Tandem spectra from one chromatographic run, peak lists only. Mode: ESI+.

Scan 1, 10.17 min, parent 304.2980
strong (>30%): 91.0539 304.2982
medium (5-30%): 212.2364

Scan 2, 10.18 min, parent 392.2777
strong (>30%): 221.1527 357.2414 375.2517
medium (5-30%): 95.0852 97.1008 107.0850 109.1007 111.0800 115.0747 119.0849 133.1003 145.1004 147.1162 149.0955 159.1161 161.1316 171.1161 175.1474 185.1316 189.1267 203.1420 213.1265 228.1947 231.1372 245.1527 263.1622 325.2140 343.2252

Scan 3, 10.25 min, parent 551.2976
strong (>30%): 105.0331 533.2864 551.2953
medium (5-30%): 93.0698 95.0853 99.0436 107.0851 109.1006 111.1165 130.1591 133.1006 135.1162 161.0954 189.1259 255.2436 256.2454 289.2117 515.2773
weak (<5%): 83.0493 105.0696 119.0851 121.0645 121.1005 123.0804 159.1165 173.1324 191.1064 257.1881

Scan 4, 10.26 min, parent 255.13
strong (>30%): 130.1584
medium (5-30%): 156.1376
weak (<5%): 83.0853

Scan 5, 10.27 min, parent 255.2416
strong (>30%): 130.1585 255.2419
medium (5-30%): 156.1377

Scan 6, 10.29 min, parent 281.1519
strong (>30%): 175.0746 263.1417 281.1518
medium (5-30%): 249.1834
weak (<5%): 91.0538 105.0330 119.0855 235.1108 235.1463 248.1182 249.1460

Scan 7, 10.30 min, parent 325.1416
strong (>30%): 179.0847 207.1165 209.1162 279.1726 307.1306
medium (5-30%): 81.0696 95.0850 105.0330 121.1006 123.1166 133.1004 147.1164 171.1165 205.0645 223.1114 223.1312 233.1528 237.1108 251.1799 265.1209 265.1561 275.1650 275.1971 289.2145 293.1496 307.1658 308.2921 325.1436

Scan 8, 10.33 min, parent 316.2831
strong (>30%): 88.0754 106.0858
medium (5-30%): 255.2306 316.2836
weak (<5%): 298.2723

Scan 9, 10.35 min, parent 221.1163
strong (>30%): 161.0954 165.0540 179.1059 221.1163
medium (5-30%): 133.1005 137.0591 165.0905 175.1110 193.1216 203.1058
weak (<5%): 105.0694 119.0849 147.0797 151.0749

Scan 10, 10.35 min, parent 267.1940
strong (>30%): 93.0695 107.0851 135.1162 153.0903 175.1474 189.1629 207.1735 209.1528
medium (5-30%): 81.0696 95.0853 98.9837 105.0696 109.1005 119.0850 121.1005 133.1006 137.1318 147.1163 149.1318 159.1159 161.0591 173.1318 177.1266 179.1059 193.1578 217.1577 235.1685 249.1835

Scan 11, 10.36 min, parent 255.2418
strong (>30%): 130.1585 255.2419
medium (5-30%): 156.1377
weak (<5%): 83.0854

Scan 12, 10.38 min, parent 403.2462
strong (>30%): 95.0852 147.0797 175.0746 197.1528 371.2206 403.2454
medium (5-30%): 81.0697 107.0853 109.1009 119.0851 121.1007 123.1164 133.1006 135.1158 137.0955 149.0959 159.1160 173.1318 207.1015 215.1066 271.1670 289.0887 297.1831 325.2141 353.2086 367.2234 385.2346 385.2731

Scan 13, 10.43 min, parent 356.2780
strong (>30%): 203.0459 259.1080
medium (5-30%): 95.0851 121.0638 165.0905 227.1269 315.1686
weak (<5%): 81.0699 83.0852 89.0596 104.1430 107.0852 109.1011 123.1160 133.0642 133.0848 135.1157 147.1158 153.9738 154.0470 163.1117 175.1466 187.1109 226.1460 249.1829 293.2112 320.2545 338.2249

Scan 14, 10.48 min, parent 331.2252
strong (>30%): 271.2039 331.2212
medium (5-30%): 81.0697 95.0852 109.1008 113.0594 119.0852 121.1006 123.1163 131.0696 133.1006 135.1163 137.0954 147.1161 159.1162 163.1120 215.1418 243.2090 253.1938 271.1722 313.2144
weak (<5%): 101.0594 187.1100 201.1255 229.1594 299.1629 299.1964 317.2108

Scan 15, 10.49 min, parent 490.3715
strong (>30%): 252.1429 472.3611 490.3719
medium (5-30%): 81.0697 95.0850 104.1066 118.0858 119.0850 121.1006 132.1018 133.1005 428.3725 455.2760 473.2869
weak (<5%): 83.0853 97.0650 100.0754 105.0693 107.0853 109.0647 109.1007 123.1163 135.1161 159.1160 161.0955 163.1480 173.1309 395.2567

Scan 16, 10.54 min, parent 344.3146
strong (>30%): 88.0754 283.2617 344.3145
medium (5-30%): 106.0858 295.2250
weak (<5%): 81.0696 95.0852 267.2305

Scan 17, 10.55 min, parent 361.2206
strong (>30%): 305.1630
medium (5-30%): 129.0176 185.0800 188.1068 275.1165 288.1366 303.1477
weak (<5%): 134.0956 151.0751 160.1112 173.0827 174.1267 264.1370 268.1685 277.1678 287.1522 290.1395 331.1792 346.2036

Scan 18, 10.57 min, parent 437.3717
strong (>30%): 210.1844
medium (5-30%): 81.0696 95.0852 107.0849 109.1007 121.1008 133.1007 227.2110
weak (<5%): 85.0649 93.0696 105.0334 105.0695 109.0641 123.1161 127.0750 133.0644 135.0793 135.1161 149.0954 159.1167 171.1166 173.1317 175.1477 199.1113 227.1058 342.2139 419.2603 420.3452

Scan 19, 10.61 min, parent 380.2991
strong (>30%): 117.0541
medium (5-30%): 85.1009 89.0594 163.0958 223.1168
weak (<5%): 83.0853 87.0438 133.0853 161.0802 191.0906 195.1220 363.2724

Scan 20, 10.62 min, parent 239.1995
strong (>30%): 99.0437 239.1993
medium (5-30%): 81.0696 83.0853 85.0281 95.0850 97.0644 101.0958 127.0749 139.1113 157.1694 167.1417 221.1884
weak (<5%): 85.1010 89.0598 93.0695 97.1009 107.0852 109.1007 121.1004 123.1163 165.1268

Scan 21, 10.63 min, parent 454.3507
strong (>30%): 81.0697 95.0851 109.1007 133.1006 175.1476 209.1527 244.1898
medium (5-30%): 83.0853 91.0536 93.0696 97.0645 97.1007 105.0693 107.0851 111.0801 119.0852 121.1008 125.0956 137.0956 147.1159 149.1321 163.1478 173.1322 191.1418 193.1576 226.1796 227.1630 390.3331

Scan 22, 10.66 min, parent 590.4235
strong (>30%): 89.0594 121.0643 133.0853 291.2303
medium (5-30%): 85.1009 87.0436 93.0696 135.0797 147.0799 149.0955 163.1112 165.0907 177.1116 209.1163 247.2047 335.2563 573.4006
weak (<5%): 91.0538 105.0333 107.0850 119.0849 123.0798 131.0699 161.0958 221.1373 235.1317 273.2209 447.2579

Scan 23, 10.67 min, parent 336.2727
strong (>30%): 117.0541 179.0906
medium (5-30%): 85.1009 87.0437 89.0594 107.0698 151.0959
weak (<5%): 103.0385 119.0697 133.0854 147.0646 319.2460 319.2834

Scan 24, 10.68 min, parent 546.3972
strong (>30%): 89.0594 121.0642 133.0853 291.2308
medium (5-30%): 81.0697 85.1010 87.0438 93.0697 95.0852 109.1008 119.0851 135.0797 147.0801 149.0955 163.1110 165.0907 177.1116 209.1165 247.2036 335.2564 403.2280 529.3754
weak (<5%): 105.0332 121.1006 147.1158 159.1165 447.3471 483.3125

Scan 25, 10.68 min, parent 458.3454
strong (>30%): 89.0594 121.0642 133.0853 165.0904 315.1786
medium (5-30%): 85.1009 93.0695 147.0798 177.1116 209.1163 227.1273 247.2046 291.2303 441.3188
weak (<5%): 87.0437 91.0537 107.0699 119.0486 119.0851 135.0794 149.0956 163.1111 235.1318 271.1522 335.2564 447.3444

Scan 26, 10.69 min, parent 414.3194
strong (>30%): 89.0594 121.0642 165.0903 271.1526
medium (5-30%): 85.1009 93.0695 133.0853 177.1116 209.1164 247.2048 291.2304 397.2931
weak (<5%): 91.0538 147.0799 149.0953 183.1007 227.1272

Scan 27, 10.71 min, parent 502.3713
strong (>30%): 89.0594 121.0644 133.0852 165.0903 291.2314 359.2053
medium (5-30%): 81.0696 85.1009 91.0538 93.0696 95.0852 105.0693 107.0853 109.1010 119.0850 121.1009 135.0796 147.0798 147.1165 149.0959 163.1110 174.1272 177.1113 177.1258 209.1166 247.2047 467.3164 485.3448

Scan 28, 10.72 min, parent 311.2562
strong (>30%): 81.0696 95.0851 109.1008 121.1006 135.1163 293.2460
medium (5-30%): 79.0542 83.0855 93.0695 97.0644 97.1008 107.0852 111.0799 119.0851 123.1162 133.1008 147.1159 149.1321 161.1318 175.1475 237.1469 265.1218 275.2354 279.1579 294.1415
weak (<5%): 137.0958 237.0906 311.2584

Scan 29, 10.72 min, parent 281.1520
strong (>30%): 249.1268 281.1526
medium (5-30%): 95.0853 109.1008 149.0955 222.1036 250.1333 251.1419
weak (<5%): 81.0697 83.0856 93.0697 97.1007 99.0801 107.0850 112.9455 113.0955 119.0853 121.1007 123.1163 133.1009 135.1165 137.0959 139.8946 147.1164 149.1316 161.1309 207.1374 263.2369

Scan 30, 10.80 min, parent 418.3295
strong (>30%): 401.3035
medium (5-30%): 95.0851 109.1008 111.0799 121.1005 133.1005 147.1161 153.1267 155.1425 175.1109 187.1472 269.1885 289.2148 383.2937
weak (<5%): 85.0646 107.0852 119.0850 135.1163 139.0750 157.1001 159.1162 173.1319 205.1576 261.2208 271.2044 287.1995 341.2818 359.2929

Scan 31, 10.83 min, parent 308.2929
strong (>30%): 81.0697 83.0853 95.0852 97.1008 109.1008 121.1009 273.2564 291.2665 308.2931
medium (5-30%): 85.1009 91.0539 93.0696 100.0753 105.0695 107.0849 111.1163 114.0908 119.0847 123.1160 133.1004 135.1164 137.1318 147.1164 149.1320 161.1318 172.1148 175.1473 236.0589

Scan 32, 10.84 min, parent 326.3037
strong (>30%): 81.0697 83.0853 95.0852 97.1008 109.1008 111.1163 123.1161 141.1267 291.2668 326.3068
medium (5-30%): 85.1009 93.0695 107.0852 111.0799 119.0850 121.1006 125.1320 133.1004 135.1163 137.1319 161.1313 175.1472 179.1420 189.1629 193.1574 273.2563 281.2822 309.2775

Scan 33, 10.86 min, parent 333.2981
strong (>30%): 85.1009 89.0594 151.0958
medium (5-30%): 107.0698 117.0540 133.0853
weak (<5%): 87.0438 95.0851 99.1162 121.1008

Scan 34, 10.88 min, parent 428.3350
strong (>30%): 81.0697 83.0853 95.0851 97.1008 109.1006 301.2870 319.2981 336.3248
medium (5-30%): 85.1008 89.0594 93.0695 107.0852 111.0801 111.1163 119.0854 121.0642 121.1006 123.1161 133.1007 135.1160 137.1317 147.1161 149.1319 161.1320 175.1469 271.1525 354.3357 355.3189

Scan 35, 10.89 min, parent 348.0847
strong (>30%): 348.0855
medium (5-30%): 151.0960
weak (<5%): 89.0595 133.1013 149.0417 269.7670 333.8975

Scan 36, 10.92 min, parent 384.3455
strong (>30%): 81.0697 95.0851 335.2927 352.3196
medium (5-30%): 83.0853 93.0694 97.1007 105.0696 107.0852 109.1006 111.1165 121.1006 123.1161 133.1004 135.1162 143.1429 149.1322 151.1477 161.1318 163.1473 173.1315 180.1745 226.1794 228.1946 243.1947 307.2965 317.2822
weak (<5%): 137.1317

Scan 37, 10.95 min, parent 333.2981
strong (>30%): 85.1009 89.0594 151.0959
medium (5-30%): 107.0697 133.0854

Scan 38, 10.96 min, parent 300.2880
strong (>30%): 283.2614 300.2881
medium (5-30%): 81.0697 83.0853 85.1008 91.0538 95.0851 97.1007 109.1004 123.1163 282.2771
weak (<5%): 89.0593 239.2356

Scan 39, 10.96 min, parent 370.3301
strong (>30%): 88.0753 106.0858
medium (5-30%): 309.2769 370.3303
weak (<5%): 83.0852 335.2924 339.1729 352.3202

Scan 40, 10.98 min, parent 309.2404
strong (>30%): 81.0697 95.0852 107.0851 277.2148
medium (5-30%): 79.0541 81.0333 83.0853 93.0694 95.0488 97.1007 105.0694 109.1008 119.0850 121.1007 123.1166 125.0957 133.1005 135.1163 137.1319 147.1162 149.1321 151.1112 161.1318 163.1474 203.1270 231.2096 249.2192 259.2036

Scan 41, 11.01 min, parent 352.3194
strong (>30%): 81.0697 95.0851 109.1007 142.1584 335.2927
medium (5-30%): 79.0541 83.0853 93.0695 97.1008 107.0850 111.1163 119.0849 121.1006 123.1162 133.1004 135.1161 137.1318 149.1319 151.1474 153.1267 161.1319 173.1317 187.1472 307.2975 317.2824 352.3198
weak (<5%): 131.0849 163.1474

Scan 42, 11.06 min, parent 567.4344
strong (>30%): 161.0955 291.1941
medium (5-30%): 203.1062 249.1833 307.1880
weak (<5%): 115.0387 183.1158 184.0426 283.2817 331.0894 523.5873

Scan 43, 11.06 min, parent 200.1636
strong (>30%): 81.0697 85.0646 95.0851 147.1162 165.1268
medium (5-30%): 83.0853 91.0538 97.0643 99.0801 105.0695 107.0849 119.0850 121.1009 123.1162 137.1321 183.1372 200.1643
weak (<5%): 79.0541 93.0696

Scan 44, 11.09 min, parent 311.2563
strong (>30%): 81.0696 83.0853 95.0851 107.0851 109.1007 121.1006 135.1163 153.1268 183.1374 279.2305
medium (5-30%): 79.0540 83.0490 93.0693 97.0641 97.1008 119.0851 123.1163 137.1320 139.1111 141.1264 149.0953 149.1317 169.1580 219.2107 233.2258 243.2098 251.2365 261.2201

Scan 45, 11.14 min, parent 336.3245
strong (>30%): 81.0697 83.0853 95.0851 97.1008 109.1007 121.1006 123.1162 301.2874 319.2980 336.3246
medium (5-30%): 79.0540 91.0538 93.0695 100.0752 105.0693 107.0850 111.0799 111.1164 114.0908 119.0851 133.1005 135.1162 137.1320 147.1161 149.1315 156.1380 161.1315 175.1474

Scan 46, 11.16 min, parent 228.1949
strong (>30%): 81.0697 83.0853 95.0852 109.1008 116.9511 163.9642 175.1475
medium (5-30%): 93.0696 97.0643 97.1008 107.0848 111.0798 117.9591 118.9667 119.0851 119.9747 123.1163 133.1005 134.9618 135.1163 137.0951 145.9540 147.1162 149.1321 186.9797 193.1580 211.1679 228.1959

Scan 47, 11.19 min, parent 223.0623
strong (>30%): 112.9664 140.9611 158.9717 223.0626
medium (5-30%): 130.9764 211.8250

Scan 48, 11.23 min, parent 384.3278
strong (>30%): 81.0696 83.0852 95.0850 97.1007 109.1007 301.2877 319.2978 336.3242 384.3263
medium (5-30%): 79.0542 93.0695 105.0693 107.0851 111.1164 114.0909 119.0849 121.1005 123.1162 133.1009 135.1161 137.1321 147.1163 149.1317 151.1474 161.1322 175.1477 338.3398 367.3011

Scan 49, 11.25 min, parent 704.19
strong (>30%): 91.0569 223.0629 225.0421 285.0081 299.0597 355.0680
medium (5-30%): 227.0212 268.9766 281.0488 303.0182 359.0271 371.0986 373.0769 429.0860
weak (<5%): 114.0729 149.0447 167.0550 261.1988 283.0287 286.0164 541.4531

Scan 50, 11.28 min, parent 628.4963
strong (>30%): 89.0594 133.0853
medium (5-30%): 85.1008 87.0437 117.0906 177.1113
weak (<5%): 83.0855 107.8618 214.1984 285.2776 416.3347 473.3986 496.2029 520.5133

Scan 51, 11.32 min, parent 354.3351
strong (>30%): 81.0696 83.0853 95.0850 97.1009 103.0749 111.1161
medium (5-30%): 85.1012 93.0694 107.0849 109.1008 119.0849 121.1005 123.1162 125.1315 133.1006 135.1162 137.1319 147.1162 149.1318 151.1112 161.1322 189.1635 193.1576 221.1886 301.2898 319.2987 337.3092 354.3356

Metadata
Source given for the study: environmental samples
Instrument: Q Exactive
Setting: Amazon rain-forest soil
Material: soil dissolved organic matter
Method: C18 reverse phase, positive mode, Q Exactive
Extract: solid phase extraction (PPL), methanol
Project: Soil DOM
Repository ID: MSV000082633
